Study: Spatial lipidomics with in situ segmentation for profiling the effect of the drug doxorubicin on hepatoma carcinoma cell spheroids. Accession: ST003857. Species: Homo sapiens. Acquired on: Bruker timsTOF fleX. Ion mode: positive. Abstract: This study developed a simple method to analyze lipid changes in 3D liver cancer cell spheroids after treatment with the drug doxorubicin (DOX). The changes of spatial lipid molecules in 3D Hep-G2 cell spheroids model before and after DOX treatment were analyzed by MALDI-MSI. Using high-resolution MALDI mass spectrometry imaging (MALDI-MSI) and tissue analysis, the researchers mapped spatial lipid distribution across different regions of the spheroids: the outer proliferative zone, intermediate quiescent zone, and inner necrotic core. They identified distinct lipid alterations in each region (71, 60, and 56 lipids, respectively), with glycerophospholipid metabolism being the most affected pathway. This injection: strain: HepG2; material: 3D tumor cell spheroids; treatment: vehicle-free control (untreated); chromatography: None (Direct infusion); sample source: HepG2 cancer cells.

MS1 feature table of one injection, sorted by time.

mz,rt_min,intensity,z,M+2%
433.233,6.59,1.0e4,1,-
357.973,6.59,6.8e3,1,24
333.014,6.59,6.1e3,-,-
184.070,6.59,1.5e4,-,-
333.014,6.59,5.9e3,-,-
250.916,6.60,6.0e3,-,-
273.035,6.60,1.6e4,1,-
361.967,6.60,8.4e3,-,-
283.056,6.60,7.0e3,1,-
333.014,6.60,4.9e3,-,-
760.575,6.60,1.1e4,1,14
732.544,6.60,1.1e4,1,23
758.560,6.60,5.4e3,1,-
184.070,6.60,2.1e4,-,-
786.590,6.60,6.5e3,1,-
395.111,6.61,7.8e3,-,-
760.575,6.62,1.7e4,1,-
732.544,6.62,1.4e4,1,-
273.035,6.62,1.2e4,1,4
786.591,6.62,7.3e3,1,-
758.560,6.62,6.9e3,1,-
754.526,6.62,5.3e3,1,-
361.967,6.62,4.7e3,-,-
706.529,6.62,9.1e3,1,12
457.013,6.62,5.1e3,-,-
496.715,6.63,2.2e4,1,-
382.820,6.63,2.2e4,1,-
381.813,6.63,1.2e4,-,-
273.036,6.63,1.1e4,1,-
495.708,6.63,7.3e3,-,-
457.013,6.63,5.8e3,1,-
360.701,6.63,4.9e3,-,-
283.066,6.63,4.7e3,-,-
706.529,6.66,1.1e4,1,12
782.557,6.66,9.7e3,1,29
728.510,6.66,6.0e3,1,25
756.541,6.66,4.8e3,1,-
734.559,6.66,6.3e3,-,-
758.559,6.67,4.7e3,1,-
760.575,6.67,1.4e4,1,-
732.544,6.67,1.0e4,1,-
786.590,6.67,5.4e3,1,-
273.035,6.69,1.4e4,-,-
366.104,6.69,1.0e4,-,-
395.111,6.69,9.6e3,1,5
261.084,6.69,4.8e3,1,-
239.102,6.69,4.8e3,1,6
184.070,6.70,2.1e4,1,-
250.916,6.71,5.5e3,-,-
361.967,6.72,2.3e4,1,7
357.973,6.72,1.3e4,1,16
333.014,6.72,9.9e3,1,-
375.983,6.72,8.5e3,1,5
344.965,6.72,8.4e3,-,-
247.085,6.72,6.8e3,1,-
283.056,6.72,4.9e3,1,-
361.967,6.73,2.4e4,1,6
344.965,6.73,8.3e3,1,6
433.233,6.73,7.5e3,1,-
333.014,6.73,7.3e3,-,-
357.972,6.73,6.7e3,1,28
184.070,6.73,1.6e4,-,-
273.035,6.74,1.3e4,-,-
361.967,6.74,5.6e3,-,-
732.544,6.74,1.1e4,-,-
496.715,6.75,2.7e4,1,-
382.820,6.75,2.1e4,-,-
381.813,6.75,1.3e4,-,-
495.707,6.75,1.0e4,-,-
457.014,6.75,4.6e3,-,-
273.035,6.76,9.1e3,1,3
760.575,6.76,1.8e4,1,16
732.544,6.76,1.6e4,1,-
706.529,6.76,8.5e3,1,10
786.590,6.76,7.9e3,1,-
758.559,6.76,7.7e3,1,-
754.526,6.76,6.0e3,-,-
395.111,6.76,9.5e3,1,-
283.066,6.76,7.8e3,1,5
782.557,6.77,8.1e3,-,-
734.558,6.77,6.8e3,1,-
381.813,6.77,1.9e4,-,-
495.708,6.77,1.8e4,-,-
360.701,6.77,8.7e3,-,-
246.806,6.77,7.8e3,-,-
610.609,6.77,7.8e3,-,-
364.810,6.77,7.0e3,-,-
494.715,6.77,5.2e3,-,-
184.070,6.78,2.7e4,1,-
273.035,6.78,5.8e3,-,-
734.559,6.79,6.2e3,1,-
728.510,6.79,5.6e3,1,-
756.541,6.79,5.2e3,1,-
273.035,6.80,1.2e4,1,-
706.529,6.80,1.0e4,1,-
760.575,6.81,1.4e4,1,-
782.557,6.81,1.0e4,1,-
732.544,6.81,9.3e3,1,-
786.590,6.81,6.2e3,1,-
754.526,6.81,5.9e3,1,-
395.111,6.83,9.5e3,1,4
366.104,6.83,1.1e4,-,-
239.102,6.83,5.2e3,1,-
184.070,6.84,2.1e4,-,-
361.967,6.84,1.3e4,-,-
247.085,6.84,6.5e3,1,-
362.973,6.84,5.3e3,1,-
357.973,6.84,7.1e3,1,-
184.070,6.85,1.5e4,-,-
344.965,6.85,4.9e3,1,-
361.967,6.85,1.4e4,-,-
433.233,6.85,6.4e3,1,9
333.014,6.85,5.9e3,-,-
250.915,6.85,5.4e3,-,-
333.014,6.86,1.4e4,1,-
361.967,6.86,1.0e4,-,-
344.965,6.86,4.8e3,-,-
395.111,6.87,8.4e3,-,-
357.973,6.87,6.4e3,1,-
361.967,6.87,1.3e4,1,10
184.070,6.87,1.2e4,1,-
333.014,6.87,7.0e3,-,-
273.036,6.88,1.2e4,-,-
395.111,6.88,8.4e3,-,-
283.057,6.88,6.2e3,1,-
361.967,6.88,5.7e3,-,-
273.035,6.89,1.1e4,-,-
754.526,6.90,5.5e3,-,-
760.575,6.90,1.7e4,1,13
732.544,6.90,1.5e4,1,-
758.559,6.90,7.3e3,1,-
786.590,6.90,7.2e3,1,-
706.528,6.90,8.7e3,1,9
273.035,6.90,7.8e3,1,3
734.557,6.90,5.5e3,-,-
283.066,6.91,5.4e3,1,5
782.557,6.93,1.0e4,1,27
734.559,6.93,7.0e3,1,10
756.541,6.93,5.1e3,1,-
728.510,6.94,5.4e3,-,-
273.035,6.94,1.4e4,1,-
382.820,6.94,2.6e4,1,-
381.813,6.94,1.4e4,-,-
495.708,6.94,1.1e4,-,-
246.806,6.94,8.0e3,-,-
364.810,6.94,7.0e3,-,-
360.701,6.94,6.8e3,-,-
610.610,6.94,5.7e3,-,-
494.715,6.94,4.8e3,-,-
457.013,6.95,7.9e3,-,-
786.590,6.96,6.3e3,-,-
273.035,6.97,1.9e4,1,-
395.111,6.97,9.0e3,1,4
261.084,6.97,5.0e3,1,-
283.065,6.97,4.9e3,-,-
361.967,6.98,1.2e4,-,-
357.973,6.99,6.1e3,1,-
333.014,7.01,1.3e4,1,-
433.233,7.01,6.7e3,1,-
250.915,7.01,5.1e3,-,-
361.967,7.01,1.4e4,1,7
344.965,7.01,6.9e3,1,7
361.967,7.02,1.3e4,1,7
333.014,7.02,6.2e3,1,5
433.233,7.02,5.6e3,1,-
357.973,7.02,5.9e3,1,-
250.916,7.02,5.0e3,-,-
395.111,7.02,1.1e4,1,3
273.035,7.05,1.1e4,1,3
496.715,7.06,1.6e4,-,-
382.820,7.06,1.2e4,-,-
381.813,7.06,6.8e3,-,-
782.557,7.07,1.0e4,1,-
734.559,7.07,8.2e3,1,11
756.541,7.07,6.3e3,1,-
706.529,7.07,8.6e3,1,10
728.511,7.07,5.2e3,1,-
395.111,7.08,4.8e3,-,-
273.036,7.08,1.0e4,1,-
273.035,7.09,1.6e4,1,-
184.070,7.09,2.7e4,1,1
760.575,7.09,1.7e4,1,16
732.544,7.09,1.3e4,1,-
786.590,7.09,6.9e3,1,-
754.526,7.09,6.2e3,1,-
758.559,7.09,6.1e3,1,-
395.111,7.11,9.9e3,1,4
273.035,7.11,1.4e4,-,-
283.065,7.11,5.0e3,-,-
261.084,7.12,5.4e3,1,-
239.102,7.12,6.4e3,1,5
361.967,7.12,2.0e4,1,7
344.965,7.12,7.7e3,1,-
433.233,7.12,5.9e3,1,-
357.973,7.13,6.3e3,1,26
361.967,7.15,1.3e4,1,8
433.233,7.15,6.4e3,1,-
250.916,7.15,5.8e3,-,-
333.014,7.15,7.9e3,1,-
361.967,7.16,1.0e4,1,-
